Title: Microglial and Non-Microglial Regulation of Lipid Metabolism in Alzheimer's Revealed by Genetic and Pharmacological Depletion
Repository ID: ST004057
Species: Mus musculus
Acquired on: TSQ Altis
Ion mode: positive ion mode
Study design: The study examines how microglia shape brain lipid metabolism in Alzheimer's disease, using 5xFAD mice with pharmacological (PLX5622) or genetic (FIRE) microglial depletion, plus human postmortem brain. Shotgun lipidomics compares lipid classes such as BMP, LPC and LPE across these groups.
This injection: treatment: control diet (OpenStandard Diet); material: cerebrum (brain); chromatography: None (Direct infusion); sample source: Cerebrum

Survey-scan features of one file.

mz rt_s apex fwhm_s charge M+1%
981.6 370 2.0e5 63 - -
893.6 370 1.9e5 12 - -
847.2 371 2.4e5 4 - -
900.3 371 2.0e5 11 - -
940.6 372 2.1e5 26 - -
720.4 372 1.8e5 5 - -
923.8 372 1.7e5 15 - -
984.0 373 4.1e5 11 - -
982.7 373 3.3e5 5 - -
985.7 373 3.2e5 6 1 56
909.7 373 1.9e5 10 - -
706.8 374 2.1e5 6 - -
676.0 374 2.1e5 6 - -
949.7 374 1.9e5 26 - -
958.0 374 1.8e5 13 - -
674.6 374 4.6e5 7 - -
868.0 374 2.1e5 14 - -
996.9 374 1.9e5 51 - -
937.4 374 1.9e5 31 - -
868.6 375 2.5e5 25 - -
928.7 375 2.2e5 38 - -
931.7 375 2.2e5 28 1 74
637.2 375 2.1e5 4 - -
874.3 375 2.1e5 5 - -
961.3 375 2.0e5 11 - -
944.4 375 1.9e5 14 - -
728.2 375 1.9e5 9 - -
733.0 375 1.8e5 6 - -
653.7 376 3.1e5 6 - -
845.3 376 2.5e5 14 - -
946.7 376 2.4e5 14 - -
655.5 376 2.3e5 33 - -
621.0 376 2.3e5 5 - -
666.7 376 2.1e5 10 - -
678.3 376 2.0e5 10 - -
970.6 376 1.9e5 9 - -
896.4 377 2.3e5 15 - -
713.9 377 1.9e5 6 - -
643.9 377 1.7e5 13 - -
897.6 378 3.5e5 39 - -
939.9 378 3.4e5 16 - -
872.5 378 2.4e5 23 - -
971.1 378 2.3e5 13 - -
864.9 378 2.2e5 13 - -
936.9 378 2.1e5 18 - -
705.0 378 1.9e5 22 - -
919.4 378 1.9e5 25 - -
906.4 378 1.7e5 18 - -
673.2 378 5.7e5 32 - -
667.4 378 2.6e5 41 - -
698.5 378 2.4e5 46 - -
637.5 378 2.4e5 34 - -
942.2 378 2.2e5 13 1 77
898.2 378 2.2e5 18 - -
689.2 378 2.1e5 8 - -
948.8 378 2.0e5 15 - -
686.0 378 1.8e5 10 - -
865.6 379 3.4e5 16 - -
856.9 379 2.0e5 11 - -
858.4 379 2.0e5 10 - -
909.3 379 2.0e5 6 - -
973.7 380 2.1e5 67 1 92
627.0 380 2.0e5 11 - -
868.8 380 2.0e5 13 - -
641.2 381 2.2e5 7 - -
875.0 381 2.1e5 15 1 84
921.8 381 2.1e5 38 - -
958.5 382 2.2e5 30 - -
997.7 382 2.0e5 32 - -
719.6 382 2.9e5 18 - -
852.8 382 2.1e5 6 - -
640.9 383 3.4e5 2 - -
730.1 383 3.0e5 6 - -
878.6 383 2.6e5 46 - -
901.4 383 2.2e5 26 - -
939.5 383 1.9e5 22 - -
827.1 383 1.9e5 14 - -
935.9 383 1.7e5 8 - -
902.6 384 2.5e5 26 - -
943.9 384 2.2e5 17 - -
954.3 384 1.9e5 8 - -
691.2 385 2.8e5 6 - -
998.0 385 2.3e5 17 - -
884.2 385 2.3e5 5 - -
867.6 385 2.1e5 44 - -
881.0 385 2.1e5 23 1 72
917.2 385 2.1e5 10 - -
926.7 385 1.7e5 22 - -
989.5 385 1.7e5 21 - -
625.4 386 2.4e5 16 - -
837.8 386 2.1e5 6 - -
641.2 386 2.1e5 30 - -
987.6 386 1.8e5 24 - -
977.6 386 1.7e5 26 - -
685.5 386 2.5e5 22 - -
972.3 386 2.0e5 26 1 70
700.8 386 2.0e5 10 - -
923.4 386 1.9e5 13 - -
699.9 386 1.7e5 7 - -
664.8 386 1.7e5 14 - -
933.8 386 1.7e5 5 - -
619.4 387 4.7e5 6 1 62
846.3 387 2.8e5 10 - -
728.8 387 2.0e5 8 - -
956.2 387 1.8e5 27 1 75
871.4 388 4.1e5 7 - -
870.3 389 2.2e5 14 - -
663.5 390 2.5e5 79 - -
678.1 390 1.9e5 6 - -
727.6 390 5.3e5 5 1 58
908.6 390 1.8e5 26 - -
863.1 390 1.7e5 10 - -
993.9 392 2.7e5 5 1 74
935.7 392 2.1e5 26 - -
671.7 392 1.9e5 10 - -
702.5 392 1.8e5 34 - -
948.4 392 1.7e5 6 - -
711.3 393 3.6e5 35 - -
998.3 393 2.1e5 10 - -
905.8 393 2.1e5 42 - -
880.7 393 2.0e5 10 - -
666.9 393 1.9e5 11 - -
663.0 393 1.8e5 5 - -
966.4 393 1.7e5 14 - -
824.8 394 2.4e5 10 - -
668.5 394 1.7e5 15 - -
992.8 394 1.7e5 13 - -
853.7 394 2.7e5 16 - -
622.4 394 2.0e5 17 - -
952.5 394 1.7e5 14 - -
983.4 394 1.7e5 4 - -
655.8 395 1.8e5 5 - -
710.3 396 3.8e5 16 - -
899.2 396 3.0e5 4 - -
719.3 397 2.4e5 5 - -
992.5 397 2.1e5 21 - -
929.5 397 2.0e5 16 - -
937.5 397 2.0e5 17 - -
983.7 397 2.0e5 25 - -
980.8 397 2.0e5 24 - -
903.9 397 1.9e5 6 - -
943.6 397 1.8e5 5 - -
911.3 398 2.2e5 21 - -
665.3 398 2.2e5 17 - -
728.0 398 2.0e5 7 - -
638.9 398 1.9e5 6 - -
909.4 398 1.9e5 5 - -
991.0 398 1.7e5 21 - -
970.5 398 1.9e5 21 - -
640.4 398 1.8e5 15 - -
635.9 398 1.8e5 7 - -
883.7 399 2.3e5 33 - -
827.9 400 3.0e5 20 - -
704.0 400 2.3e5 14 - -
990.4 400 2.0e5 22 - -
982.8 400 1.7e5 14 - -
894.0 400 1.7e5 6 - -
926.9 401 1.9e5 22 - -
918.6 401 1.9e5 22 - -
971.8 402 2.4e5 59 - -
882.0 402 2.4e5 6 - -
885.6 402 2.3e5 8 - -
971.0 402 2.1e5 15 - -
641.6 402 2.1e5 22 - -
930.5 402 2.0e5 7 - -
957.3 402 1.9e5 12 - -
619.1 402 1.9e5 6 - -
968.3 402 1.8e5 9 - -
644.5 402 4.3e5 5 - -
981.5 402 2.0e5 14 - -
674.8 403 3.2e5 6 - -
749.9 403 3.0e5 4 - -
639.4 403 2.3e5 41 - -
702.9 403 1.9e5 7 - -
907.7 403 1.9e5 55 - -
905.1 403 1.9e5 6 - -
936.1 403 1.8e5 6 - -
635.8 403 1.8e5 15 - -
625.1 403 1.7e5 7 - -
888.5 404 2.5e5 9 1 73
700.2 404 2.3e5 16 - -
715.3 405 3.5e5 4 - -
942.0 405 2.2e5 14 - -
906.7 405 2.0e5 10 - -
978.7 405 1.8e5 17 - -
995.5 406 3.9e5 9 - -
996.9 406 2.3e5 28 - -
948.8 406 1.8e5 6 - -
874.9 406 2.2e5 17 - -
974.6 406 1.7e5 20 - -
730.2 407 3.0e5 6 - -
920.7 407 2.1e5 21 - -
991.5 407 1.8e5 11 - -
855.9 408 3.0e5 8 - -
712.0 408 2.0e5 11 - -
686.3 408 1.9e5 7 - -
896.7 409 4.5e5 5 - -
894.7 409 3.3e5 30 - -
672.9 409 2.9e5 8 - -
653.1 409 2.3e5 6 - -
